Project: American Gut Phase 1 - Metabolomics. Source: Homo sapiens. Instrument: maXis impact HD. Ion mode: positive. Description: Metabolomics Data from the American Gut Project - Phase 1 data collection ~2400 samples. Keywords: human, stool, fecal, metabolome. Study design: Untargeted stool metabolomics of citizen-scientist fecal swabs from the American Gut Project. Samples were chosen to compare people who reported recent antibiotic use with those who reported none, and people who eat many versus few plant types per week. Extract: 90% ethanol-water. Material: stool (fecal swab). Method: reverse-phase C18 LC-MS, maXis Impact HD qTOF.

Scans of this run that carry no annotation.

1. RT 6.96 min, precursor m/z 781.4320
Mz <- c(81.0685, 89.0449, 105.0469, 131.0843, 147.1141, 165.0765, 177.1057, 177.1622, 184.0732, 234.1335, 290.1924, 294.2840, 311.2011, 383.2687, 421.3125, 481.2855, 502.8177, 524.4972, 541.3384, 599.3908, 601.3676, 605.3600, 660.3290, 661.3930, 663.3876, 719.4376, 721.3987, 722.4362, 729.4142, 777.4883, 778.1372, 778.4161, 778.4855, 779.4459, 779.5198, 781.4374)
I <- c(7, 12, 9, 8, 8, 8, 17, 9, 82, 8, 8, 10, 8, 8, 7, 7, 9, 13, 15, 8, 14, 9, 7, 32, 11, 11, 21, 9, 10, 9, 7, 10, 8, 19, 18, 100)

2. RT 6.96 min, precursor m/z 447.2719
Mz <- c(144.9840, 165.0875, 166.0895, 191.1137, 198.0848, 199.2282, 226.0410, 255.1870, 255.2330, 256.2319, 277.2128, 305.1179, 311.0052, 350.7174, 371.2090, 406.2947, 427.3264, 444.3534, 444.3933, 445.2436, 445.3295, 447.2714)
I <- c(13, 29, 10, 8, 5, 6, 6, 5, 90, 17, 4, 7, 6, 5, 6, 7, 10, 8, 5, 10, 13, 100)

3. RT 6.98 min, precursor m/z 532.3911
Mz <- c(99.0788, 108.0853, 117.0887, 133.0835, 146.1110, 173.0628, 175.1295, 177.1318, 197.1924, 198.0808, 204.1558, 233.1497, 233.1744, 234.1741, 285.2659, 291.2277, 311.1802, 347.3084, 349.2728, 357.3241, 361.6778, 371.2045, 373.2084, 374.2069, 388.1997, 389.1848, 399.2306, 407.2926, 413.2937, 416.2831, 435.3204, 475.3021, 501.3268, 529.3110, 529.4117, 530.3538)
I <- c(8, 14, 100, 10, 20, 8, 41, 8, 8, 11, 15, 11, 40, 8, 8, 10, 8, 8, 9, 9, 10, 7, 8, 13, 9, 10, 8, 13, 15, 8, 8, 13, 8, 8, 9, 21)

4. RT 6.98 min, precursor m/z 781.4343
Mz <- c(89.0562, 118.0685, 121.0662, 133.0852, 135.1157, 149.1270, 172.1133, 184.0732, 193.1546, 209.1175, 247.2032, 460.3464, 465.3084, 481.3234, 541.3497, 562.3517, 599.3853, 600.3585, 601.3040, 603.2452, 613.3391, 661.3942, 688.4202, 712.4623, 721.3805, 721.4461, 722.4141, 723.4045, 742.6498, 771.4246, 777.4545, 777.5066, 778.4372, 778.4937, 779.4730, 781.4328)
I <- c(10, 7, 9, 6, 14, 7, 6, 42, 10, 8, 11, 6, 8, 8, 12, 7, 10, 9, 7, 8, 6, 17, 8, 10, 8, 21, 21, 8, 7, 7, 9, 27, 7, 20, 30, 100)

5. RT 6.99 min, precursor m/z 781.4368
Mz <- c(109.0967, 121.1030, 177.1065, 177.1607, 184.0747, 185.0770, 247.2115, 269.1257, 298.6830, 481.3401, 506.5022, 524.4963, 539.3732, 540.3705, 541.2510, 541.3411, 600.2720, 601.3772, 604.0112, 659.4469, 661.3996, 661.4467, 662.3954, 684.3923, 719.4299, 721.4255, 722.4149, 723.4244, 742.4648, 777.4202, 777.4909, 778.3500, 778.5002, 779.4718, 779.9329, 781.4406)
I <- c(10, 9, 7, 6, 44, 8, 6, 9, 7, 10, 6, 6, 10, 6, 6, 10, 7, 16, 8, 7, 7, 9, 15, 6, 11, 23, 6, 6, 6, 8, 22, 6, 33, 36, 6, 100)

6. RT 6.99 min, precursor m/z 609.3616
Mz <- c(103.0395, 111.1144, 123.1180, 136.1237, 165.0911, 199.1204, 231.1376, 275.9067, 276.1584, 279.1862, 363.1718, 393.2946, 410.3091, 429.2936, 431.2623, 431.3930, 487.2529, 487.3517, 489.3211, 490.1364, 490.3251, 491.3577, 508.3406, 516.3257, 521.7863, 525.4222, 549.3332, 550.3461, 551.3516, 561.8102, 575.3337, 589.0475, 596.8514, 607.3083, 607.3805, 609.3616)
I <- c(7, 6, 8, 7, 11, 7, 7, 7, 9, 10, 7, 7, 10, 20, 8, 8, 7, 7, 20, 6, 10, 7, 6, 10, 8, 7, 22, 18, 6, 7, 6, 6, 6, 6, 11, 100)

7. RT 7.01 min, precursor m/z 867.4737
Mz <- c(106.8979, 131.0863, 139.1006, 166.0854, 178.1243, 210.1158, 227.1982, 266.1922, 279.2187, 301.8368, 375.2657, 447.3423, 449.8859, 507.3365, 567.3551, 625.3680, 627.3977, 628.4010, 637.7068, 687.4040, 687.4539, 688.4114, 747.4205, 772.9348, 805.4540, 807.3944, 807.4778, 808.4590, 809.4708, 810.4510, 835.5561, 850.0120, 863.4902, 864.4778, 865.4778, 867.4728)
I <- c(6, 5, 5, 7, 7, 5, 8, 5, 5, 5, 5, 5, 5, 13, 13, 7, 15, 6, 6, 6, 6, 9, 18, 6, 6, 10, 10, 8, 6, 11, 6, 5, 5, 14, 27, 100)

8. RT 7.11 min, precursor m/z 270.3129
Mz <- c(81.0682, 85.0958, 97.1014, 113.0987, 217.1207, 270.3162)
I <- c(9, 8, 7, 5, 5, 100)

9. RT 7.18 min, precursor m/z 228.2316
Mz <- c(83.0801, 84.0809, 97.0961, 172.1679, 228.2301)
I <- c(12, 7, 8, 5, 100)

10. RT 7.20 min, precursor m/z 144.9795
Mz <- c(121.9635, 122.9694, 131.9596, 144.9813)
I <- c(100, 4, 28, 25)

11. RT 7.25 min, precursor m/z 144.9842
Mz <- c(99.0736, 121.9647, 122.9579, 123.9656, 131.9598, 133.9611)
I <- c(3, 100, 5, 3, 66, 3)

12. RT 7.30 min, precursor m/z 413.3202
Mz <- c(79.0523, 95.0829, 119.0836, 136.1219, 142.9530, 149.0070, 169.1015, 194.1899, 195.1367, 233.2342, 257.2138, 259.0974, 264.1704, 277.1663, 293.2863, 295.2644, 343.8523, 353.3358, 354.9915, 411.0930, 411.4724, 413.3244)
I <- c(6, 7, 8, 12, 6, 11, 7, 5, 12, 8, 5, 5, 7, 6, 6, 10, 11, 10, 7, 6, 10, 100)

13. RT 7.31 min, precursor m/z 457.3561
Mz <- c(85.0604, 95.0821, 109.0994, 133.0842, 151.1942, 167.1071, 177.1059, 187.1384, 209.2222, 228.1870, 278.1776, 281.2179, 308.2773, 334.2786, 351.3218, 399.2520, 423.3971, 454.3458, 457.3505)
I <- c(7, 13, 8, 10, 5, 7, 10, 7, 9, 14, 8, 6, 10, 5, 10, 6, 16, 5, 100)

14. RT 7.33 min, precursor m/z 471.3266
Mz <- c(81.0720, 97.0975, 111.0403, 125.1343, 148.0696, 155.0142, 155.1768, 165.0891, 165.1246, 177.1098, 181.0771, 184.1405, 197.1887, 225.0451, 281.2388, 301.2728, 303.6880, 307.2154, 317.3129, 332.1327, 339.2611, 349.2411, 353.0576, 357.2621, 360.2144, 378.1181, 419.2381, 423.3508, 426.3337, 468.4106, 468.5460, 469.0372, 469.3241, 471.3292)
I <- c(11, 5, 9, 8, 8, 6, 6, 7, 7, 10, 8, 7, 9, 8, 6, 8, 10, 11, 8, 9, 7, 7, 8, 6, 9, 7, 9, 5, 9, 7, 5, 7, 20, 100)

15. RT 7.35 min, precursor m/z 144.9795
Mz <- c(90.9370, 103.9557, 104.0684, 121.9633, 123.9644, 131.9612, 132.9616, 144.9813)
I <- c(4, 5, 3, 100, 10, 89, 5, 41)

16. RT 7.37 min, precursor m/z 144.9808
Mz <- c(101.0318, 121.9640, 131.9610, 132.9596, 137.9606, 144.9810)
I <- c(4, 100, 38, 6, 3, 39)

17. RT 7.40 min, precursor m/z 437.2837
Mz <- c(98.9830, 163.1490, 177.1642, 191.1797, 231.2095, 317.2565, 319.2438, 329.1825, 353.2394, 375.2861, 377.2625, 378.2750, 397.2318, 401.8227, 418.2993, 434.2954, 435.3068, 437.2881)
I <- c(35, 3, 5, 5, 4, 6, 6, 7, 3, 5, 28, 12, 4, 4, 5, 4, 11, 100)

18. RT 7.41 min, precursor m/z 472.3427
Mz <- c(119.0671, 123.1031, 135.1094, 139.1458, 143.0829, 148.1179, 161.1294, 162.1343, 175.1149, 177.1639, 189.0751, 195.1313, 197.1324, 201.1681, 216.0979, 217.9529, 221.1478, 229.1592, 237.2155, 243.2077, 251.0445, 255.0969, 262.0213, 271.2049, 297.2448, 339.2787, 348.2988, 357.2761, 426.3213, 430.2990, 452.2628, 452.3500, 466.3710, 469.2508, 469.3362, 472.3416)
I <- c(6, 6, 6, 7, 7, 6, 14, 5, 8, 6, 9, 16, 5, 11, 6, 5, 7, 5, 7, 7, 5, 6, 9, 5, 10, 9, 6, 15, 6, 6, 7, 8, 6, 7, 8, 100)

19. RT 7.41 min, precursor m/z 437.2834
Mz <- c(81.0730, 95.0877, 98.9812, 105.0668, 117.0879, 135.1158, 140.9812, 217.1319, 268.1804, 375.2812, 377.2596, 378.2719, 379.3210, 394.2039, 416.8060, 435.4088, 437.2867)
I <- c(4, 3, 22, 5, 4, 4, 4, 3, 7, 3, 9, 7, 4, 3, 4, 3, 100)

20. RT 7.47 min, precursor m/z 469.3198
Mz <- c(81.0707, 89.0618, 98.9825, 107.0880, 121.0987, 133.0855, 137.0034, 142.0664, 147.1194, 156.1425, 163.1503, 165.1632, 167.0170, 173.0585, 191.0789, 194.0378, 209.1883, 214.1650, 231.2068, 244.2105, 289.2904, 316.2953, 407.2751, 421.3527, 433.3496, 451.3130, 466.3720, 466.5433, 467.2530, 467.5021)
I <- c(45, 69, 55, 73, 100, 49, 31, 33, 51, 53, 42, 40, 40, 38, 55, 42, 33, 44, 60, 40, 58, 35, 45, 62, 33, 47, 42, 60, 44, 42)

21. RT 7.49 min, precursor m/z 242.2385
Mz <- c(86.1049, 97.0966, 126.0646, 205.1591, 208.1736, 210.2164)
I <- c(73, 71, 100, 58, 47, 51)

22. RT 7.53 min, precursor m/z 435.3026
Mz <- c(98.9819, 143.9811, 158.9906, 165.1610, 191.1483, 266.1473, 317.2385, 328.3151, 355.2789, 375.2700, 377.2697, 378.2626, 419.3156, 424.8822, 432.3118, 433.2912, 435.3045)
I <- c(100, 6, 5, 6, 7, 5, 4, 7, 5, 5, 7, 5, 6, 6, 4, 4, 14)

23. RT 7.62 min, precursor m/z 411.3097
Mz <- c(75.0418, 81.0611, 95.0847, 98.0184, 149.0840, 160.1170, 161.1344, 191.1429, 203.1834, 208.8938, 224.1283, 321.3268, 399.1447, 403.7297, 409.0388, 409.1757, 409.2750, 411.3072)
I <- c(3, 4, 6, 5, 5, 5, 5, 3, 2, 3, 3, 4, 2, 3, 4, 4, 6, 100)

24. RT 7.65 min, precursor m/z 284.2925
Mz <- c(85.1003, 142.1101, 200.8691, 221.2079, 232.9061, 242.2802, 243.0754, 259.8676, 259.8875, 284.2933)
I <- c(11, 4, 5, 8, 6, 6, 8, 4, 4, 100)

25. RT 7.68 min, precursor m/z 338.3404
Mz <- c(84.0868, 85.1002, 95.0830, 97.0975, 100.0738, 107.0834, 111.1168, 114.0902, 114.1321, 121.0947, 123.1178, 125.0906, 139.1117, 149.1292, 163.1465, 168.1400, 223.1998, 255.2494, 262.0932, 283.2888, 303.2983, 322.3111, 323.3283, 334.7209, 338.3438)
I <- c(7, 5, 7, 8, 12, 7, 6, 8, 7, 8, 7, 6, 7, 5, 6, 6, 7, 7, 7, 5, 4, 6, 12, 4, 100)

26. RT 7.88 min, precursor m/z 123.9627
Mz <- c(84.0657, 123.9642)
I <- c(66, 100)

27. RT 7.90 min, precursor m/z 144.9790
Mz <- c(121.9642, 122.9685, 131.9592, 144.9802)
I <- c(100, 3, 60, 31)

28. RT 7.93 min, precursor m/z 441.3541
Mz <- c(95.0833, 99.0810, 109.1028, 111.1116, 121.0465, 182.8913, 193.1879, 202.0951, 225.2518, 227.1424, 243.1186, 284.2189, 347.1570, 399.2249, 424.3658, 430.2578, 438.5018, 439.2270, 439.5119, 441.3524)
I <- c(5, 6, 6, 5, 6, 3, 5, 4, 4, 5, 4, 3, 4, 8, 5, 4, 13, 4, 11, 100)

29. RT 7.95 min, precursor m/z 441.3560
Mz <- c(81.0687, 117.0908, 133.0982, 139.1441, 190.8713, 227.2044, 243.1756, 269.2778, 288.2076, 291.1945, 322.3017, 353.3383, 354.3306, 403.2390, 409.7398, 423.3666, 424.1390, 424.1885, 438.5044, 438.8021, 439.2649, 439.5032, 441.3528)
I <- c(2, 2, 4, 2, 2, 3, 5, 3, 3, 3, 2, 10, 2, 3, 3, 3, 2, 2, 10, 4, 4, 18, 100)

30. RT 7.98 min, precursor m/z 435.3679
Mz <- c(80.9715, 95.0822, 98.9831, 116.9900, 118.0925, 119.0219, 119.1178, 195.1197, 210.9918, 241.0441, 267.0829, 267.1690, 271.1770, 289.1371, 352.3010, 361.3257, 375.7791, 394.2692, 417.2740, 419.3540, 433.3116)
I <- c(5, 4, 100, 18, 6, 3, 4, 5, 6, 4, 6, 14, 4, 6, 3, 11, 6, 4, 4, 3, 5)

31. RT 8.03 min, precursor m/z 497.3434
Mz <- c(86.0547, 89.0573, 98.9825, 182.9935, 219.7455, 224.1190, 270.3068, 279.1793, 294.8456, 435.2270, 435.3180, 436.3426, 439.3297, 441.8061, 456.0270, 457.3180, 463.4001, 477.2479, 494.5710, 495.3050, 495.5646, 497.3498)
I <- c(4, 2, 3, 4, 2, 4, 3, 2, 4, 6, 3, 3, 6, 4, 3, 3, 3, 4, 17, 4, 7, 100)

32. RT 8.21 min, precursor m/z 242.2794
Mz <- c(85.0990, 125.1176, 242.2825)
I <- c(11, 3, 100)

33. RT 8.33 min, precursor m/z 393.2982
Mz <- c(109.0970, 149.0239, 150.0187, 167.0407, 168.0329, 225.0630, 245.1579, 251.1978, 281.1728, 332.0841, 339.1906, 345.2422, 350.2856, 391.1481, 391.2328, 391.2935, 393.2960)
I <- c(10, 44, 8, 8, 10, 5, 5, 5, 8, 4, 5, 4, 6, 8, 4, 7, 100)

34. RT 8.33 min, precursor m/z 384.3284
Mz <- c(83.0847, 87.0393, 95.0826, 129.1069, 142.1208, 207.1361, 215.0902, 338.3324, 348.3689, 384.3273)
I <- c(8, 8, 4, 6, 8, 5, 5, 8, 5, 100)

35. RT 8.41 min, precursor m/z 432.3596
Mz <- c(95.0819, 98.9818, 119.0720, 121.0616, 123.1111, 123.9614, 125.0905, 127.1136, 151.0739, 152.0533, 152.0822, 163.0724, 163.1456, 164.0815, 165.0519, 165.0943, 167.0964, 176.0810, 177.1175, 181.0773, 189.0907, 189.1261, 191.1048, 192.1071, 193.1145, 203.1012, 204.1073, 217.1174, 231.1175, 259.1688, 267.1722, 313.0300, 413.3443, 429.3241, 430.3618, 432.3599)
I <- c(4, 77, 5, 4, 4, 4, 4, 3, 7, 6, 20, 5, 4, 56, 5, 6, 3, 14, 5, 4, 21, 3, 100, 13, 4, 6, 3, 4, 4, 3, 7, 4, 6, 4, 8, 88)

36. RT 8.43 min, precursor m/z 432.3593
Mz <- c(98.9825, 111.1157, 123.1204, 135.0777, 145.0980, 147.1143, 149.0581, 151.0736, 151.1494, 152.0794, 153.0537, 160.0884, 161.0626, 163.1135, 164.0822, 165.0793, 176.0817, 177.0938, 188.0829, 189.0889, 190.0920, 191.1055, 192.1108, 198.9859, 206.1224, 208.0975, 213.0043, 214.9867, 217.1216, 239.1773, 263.2757, 273.1758, 387.3213, 414.3493, 430.4019, 432.3592)
I <- c(70, 4, 3, 3, 6, 3, 3, 13, 3, 24, 3, 4, 4, 3, 44, 4, 6, 5, 3, 23, 6, 100, 3, 3, 4, 5, 3, 4, 3, 3, 3, 4, 3, 10, 6, 99)

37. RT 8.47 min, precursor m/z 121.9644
Mz <- c(103.9532, 107.9264, 111.9628, 121.9643)
I <- c(4, 3, 6, 100)

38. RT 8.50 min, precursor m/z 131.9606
Mz <- c(86.0946, 97.0139, 103.9522, 121.9645, 123.9652, 131.9578)
I <- c(17, 5, 9, 100, 8, 57)

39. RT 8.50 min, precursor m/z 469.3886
Mz <- c(81.0670, 90.0628, 131.0866, 199.1534, 201.0484, 221.1308, 254.8016, 258.9407, 274.1049, 293.2915, 297.0858, 299.1405, 342.1801, 369.2052, 421.3199, 422.3490, 424.3344, 426.3182, 427.1200, 466.5334, 467.0483, 467.3438, 467.5433, 469.3881)
I <- c(17, 8, 7, 7, 5, 9, 5, 8, 7, 5, 7, 9, 5, 6, 8, 12, 5, 6, 5, 28, 8, 16, 39, 100)

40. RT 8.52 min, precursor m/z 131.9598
Mz <- c(86.0962, 117.9483, 121.9649, 122.9638, 131.9591)
I <- c(8, 6, 100, 4, 31)
